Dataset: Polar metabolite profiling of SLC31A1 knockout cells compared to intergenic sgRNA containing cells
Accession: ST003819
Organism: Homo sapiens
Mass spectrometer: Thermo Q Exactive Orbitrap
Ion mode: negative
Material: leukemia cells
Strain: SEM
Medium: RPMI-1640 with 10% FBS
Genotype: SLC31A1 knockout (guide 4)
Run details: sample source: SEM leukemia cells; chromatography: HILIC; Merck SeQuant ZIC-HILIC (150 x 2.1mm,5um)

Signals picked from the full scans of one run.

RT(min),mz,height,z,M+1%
4.77,88.106,2.9e6,-,-
4.77,176.984,2.6e6,-,-
4.77,208.974,2.5e6,-,-
4.79,257.967,2.1e7,-,-
4.79,257.970,1.9e7,-,-
4.79,301.011,8.0e6,-,-
4.79,214.987,5.0e6,-,-
4.79,212.018,3.4e6,-,-
4.79,352.981,3.3e6,-,-
4.79,154.993,3.2e6,-,-
4.83,230.990,3.1e7,-,-
4.85,200.018,2.9e7,-,-
4.85,196.979,1.9e7,-,-
4.85,87.883,8.6e6,-,-
4.85,243.985,3.8e6,-,-
4.87,260.980,3.3e7,-,-
4.87,87.885,2.5e7,-,-
4.87,204.979,9.4e6,-,-
4.87,228.996,4.7e6,-,-
4.87,188.984,4.1e6,-,-
4.87,225.997,3.8e6,-,-
4.89,258.096,5.4e6,-,-
4.89,235.977,4.2e6,-,-
4.90,171.015,8.0e6,-,-
4.90,106.996,6.0e6,-,-
4.90,177.979,5.0e6,-,-
4.92,205.987,3.1e7,1,12
4.92,231.982,2.1e7,-,-
4.92,199.010,2.1e7,-,-
4.92,395.000,8.2e6,-,-
4.92,258.000,8.2e6,-,-
4.92,321.985,7.3e6,-,-
4.92,261.974,4.3e6,-,-
4.92,168.045,3.0e6,-,-
4.94,110.991,7.5e7,-,-
4.94,226.009,5.4e6,-,-
4.94,123.994,5.0e6,-,-
4.94,262.988,5.0e6,-,-
4.96,259.977,2.7e8,-,-
4.96,350.975,1.3e8,-,-
4.96,308.990,1.2e7,-,-
4.96,201.992,1.1e7,-,-
4.96,277.990,7.3e6,-,-
4.96,306.971,5.8e6,-,-
4.96,174.002,4.5e6,-,-
4.96,164.018,3.4e6,-,-
4.96,243.990,2.7e6,-,-
4.98,303.974,5.2e7,-,-
4.98,257.996,2.1e7,-,-
4.98,153.993,9.8e6,-,-
4.98,153.992,9.5e6,-,-
4.98,203.995,9.2e6,-,-
4.98,215.995,7.1e6,-,-
4.98,201.002,6.6e6,-,-
4.98,174.984,6.0e6,-,-
4.98,307.003,5.2e6,-,-
4.98,234.985,3.8e6,-,-
4.98,257.865,3.8e6,-,-
5.00,171.988,8.5e6,-,-
5.00,154.985,7.3e6,-,-
5.00,258.004,4.8e6,-,-
5.00,202.987,4.5e6,-,-
5.00,94.996,3.7e6,-,-
5.00,394.745,3.1e6,-,-
5.00,229.016,2.7e6,-,-
5.00,220.974,2.7e6,-,-
5.02,138.986,4.2e8,1,7
5.02,394.930,7.9e6,-,-
5.02,278.983,5.9e6,-,-
5.02,232.993,4.3e6,-,-
5.04,257.981,3.0e9,1,14
5.04,229.987,2.4e8,-,-
5.04,233.981,2.9e7,-,-
5.04,351.979,2.0e7,-,-
5.04,394.761,6.9e6,-,-
5.04,395.995,3.0e6,-,-
5.06,308.981,7.2e7,-,-
5.06,87.885,3.0e7,-,-
5.06,213.992,2.2e7,-,-
5.06,172.023,1.2e7,-,-
5.06,304.978,8.9e6,-,-
5.06,88.107,3.9e6,-,-
5.06,124.987,2.9e6,-,-
5.08,152.989,1.6e8,-,-
5.08,122.991,5.1e7,-,-
5.08,261.981,2.5e7,-,-
5.08,260.987,2.4e7,-,-
5.08,228.979,7.7e6,-,-
5.08,112.987,4.9e6,-,-
5.08,260.969,4.6e6,-,-
5.08,123.986,3.8e6,-,-
5.08,156.001,2.6e6,-,-
5.10,231.990,2.8e7,-,-
5.10,151.981,9.9e6,-,-
5.10,170.995,8.9e6,-,-
5.10,173.007,3.5e6,-,-
5.10,233.977,3.4e6,-,-
5.12,242.982,2.2e7,-,-
5.12,245.981,2.2e7,1,17
5.12,256.973,5.8e6,-,-
5.12,214.995,3.9e6,-,-
5.12,94.996,3.6e6,-,-
5.12,153.988,3.5e6,-,-
5.12,154.003,3.3e6,-,-
5.12,197.481,2.7e6,-,-
5.12,215.987,2.6e6,-,-
5.12,218.990,2.5e6,-,-
5.13,98.743,6.4e6,-,-
5.13,184.023,3.5e6,-,-
5.13,139.023,3.0e6,-,-
5.15,189.992,6.6e6,-,-
5.15,258.008,3.1e6,-,-
5.15,791.003,2.9e6,-,-
5.15,147.015,2.4e6,-,-
5.17,232.974,3.6e7,-,-
5.17,395.169,6.3e6,-,-
5.17,795.940,4.9e6,-,-
5.19,259.984,3.4e8,-,-
5.19,169.992,1.4e8,-,-
5.19,138.020,3.1e7,-,-
5.19,217.986,1.6e7,-,-
5.19,216.979,1.4e7,-,-
5.19,230.982,1.2e7,-,-
5.19,212.984,8.4e6,-,-
5.19,199.982,7.8e6,-,-
5.21,394.965,3.2e9,1,17
5.21,107.991,8.0e6,-,-
5.23,276.987,5.8e7,-,-
5.23,155.000,3.2e7,-,-
5.23,257.970,1.8e7,-,-
5.23,87.997,1.0e7,-,-
5.23,258.093,8.6e6,-,-
5.23,257.866,4.9e6,-,-
5.23,790.866,4.8e6,-,-
5.23,154.996,4.4e6,-,-
5.23,88.107,3.8e6,-,-
5.25,306.985,8.1e8,1,13
5.25,260.992,5.3e7,1,18
5.25,185.969,5.5e6,-,-
5.25,134.007,4.6e6,-,-
5.25,232.986,3.7e6,-,-
5.27,790.942,6.8e8,1,36
5.27,394.992,2.0e7,-,-
5.27,394.986,1.6e7,-,-
5.27,309.984,1.2e7,-,-
5.27,395.000,8.4e6,-,-
5.27,395.176,7.2e6,-,-
5.27,398.956,6.2e6,-,-
5.27,305.970,5.9e6,-,-
5.27,205.974,4.0e6,-,-
5.27,200.013,3.4e6,-,-
5.27,189.979,2.9e6,-,-
5.29,153.997,4.8e8,-,-
5.29,197.987,1.3e8,1,8
5.29,110.991,6.7e7,-,-
5.29,123.999,1.3e7,-,-
5.29,257.870,8.7e6,-,-
5.29,154.985,7.7e6,-,-
5.29,394.754,7.0e6,-,-
5.29,258.088,6.0e6,-,-
5.29,277.996,5.7e6,-,-
5.29,194.011,2.8e6,-,-
5.29,306.842,2.5e6,-,-
5.31,155.993,2.1e7,-,-
5.31,244.973,1.1e7,-,-
5.31,152.985,3.2e6,-,-
5.33,352.971,1.4e7,-,-
5.33,259.970,4.3e6,-,-
5.33,152.984,3.6e6,-,-
5.33,228.008,2.5e6,-,-
5.34,261.974,5.8e6,-,-
5.36,260.969,3.6e6,-,-
5.42,305.051,1.6e7,1,12
5.44,228.013,4.8e7,1,13
5.44,272.002,1.5e7,1,16
5.44,245.015,7.6e6,-,-
5.44,198.014,4.4e6,-,-
5.46,275.013,8.0e7,1,12
5.46,362.993,6.1e7,1,17
5.46,758.971,2.9e7,1,34
5.46,269.039,2.0e7,1,15
5.46,147.030,7.2e6,-,-
5.46,217.020,3.8e6,-,-
5.46,726.996,3.5e6,-,-
5.46,126.986,3.0e6,-,-
5.46,171.078,2.9e6,-,-
5.46,394.750,2.6e6,-,-
5.55,426.937,3.7e6,-,-
5.59,137.104,3.2e6,-,-
5.61,130.087,5.3e6,-,-
5.61,139.989,3.1e6,-,-
5.67,89.024,1.4e7,-,-
5.67,181.992,4.1e6,-,-
5.77,89.024,1.9e7,1,4
5.78,138.002,3.6e6,-,-
5.78,171.005,3.1e6,-,-
5.86,138.020,5.2e6,-,-
5.96,94.980,5.1e6,-,-
5.98,172.025,3.2e6,-,-
6.00,89.024,1.5e7,-,-
6.01,130.087,4.1e6,1,9
6.03,137.104,2.9e6,-,-
6.05,98.025,2.5e6,-,-
6.13,172.025,2.7e6,-,-
6.22,154.014,2.7e6,-,-
6.59,111.009,2.6e6,-,-
6.68,287.041,4.1e6,-,-
6.78,75.009,1.2e7,-,-
6.84,75.009,1.7e7,-,-
6.84,163.025,1.4e7,1,6
6.84,369.013,2.8e6,1,10
6.86,335.043,7.7e6,1,10
6.88,128.035,3.1e7,1,5
6.88,435.059,4.2e6,1,14
6.88,301.057,3.1e6,1,14
6.90,364.991,2.4e8,1,16
6.90,173.009,7.4e7,1,7
6.90,321.001,8.1e6,1,11
6.90,111.009,6.8e6,1,6
6.90,120.999,5.5e6,1,6
6.90,129.019,4.5e6,1,6
6.90,165.997,4.0e6,1,8
6.91,263.041,2.0e7,1,10
6.91,152.035,1.3e7,1,7
6.91,274.000,1.0e7,1,13
6.91,191.020,6.1e6,1,6
6.91,123.999,4.8e6,1,6
6.91,201.041,4.3e6,1,11
6.91,291.053,4.0e6,1,10
6.91,317.052,3.5e6,1,13
6.91,230.010,3.5e6,1,15
6.91,261.061,2.5e6,1,11
6.93,89.024,1.8e7,-,-
6.93,258.062,5.0e6,1,13
6.93,147.030,4.4e6,1,6
6.93,177.040,3.2e6,1,10
6.93,146.046,2.9e6,-,-
6.95,119.035,1.4e7,1,4
6.95,193.035,7.3e6,1,6
6.95,275.041,3.6e6,1,11
6.97,139.999,2.5e6,-,-
6.99,335.062,5.5e7,1,14
6.99,124.988,1.6e7,1,6
6.99,162.041,3.2e6,1,6
7.01,89.024,5.5e7,1,3
7.01,199.025,1.6e7,1,8
7.03,207.051,5.5e6,1,9
7.03,265.056,3.8e6,1,9
7.03,187.025,2.9e6,-,-
7.05,293.051,3.3e7,1,12
7.05,217.035,6.0e6,1,9
7.09,75.009,9.1e7,1,0
7.11,99.009,2.1e7,1,5
7.14,75.009,1.3e8,1,0
7.14,159.011,4.0e7,1,4
7.14,158.014,9.7e6,1,6
7.14,245.011,3.7e6,1,9
7.14,71.014,3.2e6,1,4
7.14,76.012,2.9e6,-,-
7.16,331.011,1.2e7,1,10
7.16,323.026,4.7e6,1,11
7.16,330.015,2.9e6,-,-
7.18,362.053,3.6e6,-,-
7.20,192.051,2.3e7,1,6
7.28,307.067,3.1e6,1,13
7.30,359.062,2.8e6,1,18
7.34,191.020,7.9e6,1,9
7.34,263.041,6.1e6,1,10
7.34,323.062,6.0e6,1,14
7.34,129.019,5.4e6,1,6
7.34,233.030,5.1e6,1,7
7.34,261.061,3.5e6,1,11
7.34,171.041,2.8e6,1,9
7.41,333.019,8.5e6,1,16
7.41,114.056,7.0e6,1,6
7.41,289.029,5.6e6,1,16
7.43,182.046,2.0e7,1,9
7.45,215.020,6.8e6,1,8
7.49,231.051,3.6e6,-,-
7.49,213.041,3.3e6,1,10
7.53,105.019,2.3e7,-,-
7.57,189.021,2.9e6,-,-
7.62,105.019,6.8e8,-,-
7.64,75.009,6.7e6,-,-
7.64,163.025,5.8e6,1,7
7.70,105.022,1.0e7,-,-
7.70,105.015,7.1e6,-,-
7.70,119.035,5.1e6,-,-
7.70,104.991,4.2e6,-,-
7.70,105.014,3.0e6,-,-
7.70,72.993,2.8e6,-,-
7.72,341.018,4.3e7,1,9
7.72,234.991,1.8e7,1,6
7.72,105.048,5.2e6,-,-
7.76,105.019,1.2e9,1,0
7.76,106.022,4.3e7,-,-
7.78,253.002,4.2e7,-,-
7.80,219.032,2.9e8,1,7
7.80,218.035,7.2e7,1,2
7.83,165.040,5.5e6,1,7
7.83,330.980,5.4e6,1,10
7.87,190.036,2.8e7,1,7
7.89,403.061,2.4e6,-,-
7.93,192.051,1.7e7,1,7
7.93,306.064,6.6e6,1,22
7.93,329.032,2.6e6,1,13
7.95,215.020,1.3e7,1,9
7.95,304.048,1.0e7,1,22
7.97,94.981,9.0e6,-,-
7.99,127.004,1.7e7,1,6
7.99,170.994,9.7e6,1,7
7.99,301.057,2.4e6,1,16
8.03,293.051,1.2e7,1,12
8.03,305.068,4.0e6,1,10
8.03,234.062,3.1e6,1,10
8.05,130.015,3.2e7,1,5
8.05,217.035,4.2e6,-,-
8.06,402.991,6.5e6,1,16
8.06,229.959,5.8e6,1,8
8.06,131.035,4.1e6,-,-
8.06,335.062,3.5e6,-,-
8.06,263.041,2.6e6,1,11
8.06,321.083,2.5e6,1,16
8.06,379.088,2.5e6,1,22
8.08,334.059,8.3e6,-,-
8.08,136.033,5.1e6,-,-
8.08,335.079,4.6e6,1,7
8.08,349.078,4.3e6,1,14
8.08,291.072,3.8e6,-,-
8.08,204.051,3.4e6,-,-
8.08,336.074,2.6e6,1,16
8.10,249.042,3.8e7,1,8
8.10,154.015,5.4e6,1,9
8.12,88.004,1.3e7,1,2
8.12,248.046,9.1e6,1,11
8.12,366.085,5.6e6,1,17
8.16,279.053,7.4e7,-,-
8.16,222.062,2.0e7,1,8
8.16,278.056,1.8e7,-,-
8.16,313.023,5.0e6,-,-
8.16,394.080,2.7e6,1,17
8.18,201.041,1.2e7,1,9
8.20,345.075,2.5e6,1,17
8.22,103.004,4.8e7,-,-
8.22,277.037,1.1e7,1,8
8.22,276.041,2.5e6,-,-
8.24,373.069,3.5e6,1,12
8.28,335.043,8.7e7,1,12
8.28,201.052,6.0e7,1,8
8.28,334.046,2.1e7,-,-
8.28,94.980,8.4e6,-,-
8.28,369.013,6.9e6,1,16
8.28,365.084,4.4e6,-,-
8.28,291.053,2.4e6,1,16
8.31,103.004,1.4e8,1,4
8.31,337.058,3.8e7,1,10
8.31,336.062,9.4e6,-,-
8.31,371.029,2.4e6,-,-
8.33,515.034,3.0e6,-,-
8.33,418.995,2.6e6,-,-
8.35,307.048,1.0e8,1,10
8.35,306.051,2.6e7,-,-
8.35,263.058,3.6e6,1,12
8.35,338.077,3.1e6,-,-
8.37,163.025,5.5e8,1,6
8.37,327.057,1.8e7,1,11
8.37,341.018,1.5e7,1,14
8.37,339.074,1.2e7,1,9
8.37,487.039,1.0e7,1,21
8.37,329.072,8.4e6,1,11
8.37,101.024,4.4e6,-,-
8.37,71.014,2.8e6,-,-
8.39,309.063,6.5e7,1,11
8.39,117.019,1.3e7,-,-
8.39,299.062,7.4e6,1,12
8.39,353.018,3.5e6,-,-
8.39,489.055,3.1e6,1,34
8.41,135.030,2.8e9,1,5
8.41,165.040,5.4e8,1,6
8.41,459.044,1.8e7,1,19
8.41,308.067,1.6e7,-,-
8.41,323.008,1.3e7,1,9
8.41,325.023,7.6e6,-,-
8.41,245.043,5.2e6,-,-
8.43,75.009,2.8e7,1,3
8.43,89.024,1.0e7,1,5
8.43,343.034,4.9e6,1,14
8.43,461.060,3.2e6,-,-
8.45,313.023,5.5e7,1,9
8.45,295.013,3.4e7,1,7
8.45,431.050,2.3e7,1,18
8.45,117.019,1.5e7,1,4
8.45,271.067,1.5e7,1,9
8.45,135.073,9.2e6,-,-
8.45,147.030,7.9e6,-,-
8.45,135.046,3.3e6,-,-
8.45,71.014,3.1e6,-,-
8.47,137.034,3.2e7,1,4
8.47,135.025,1.8e7,-,-
8.47,135.070,7.6e6,-,-
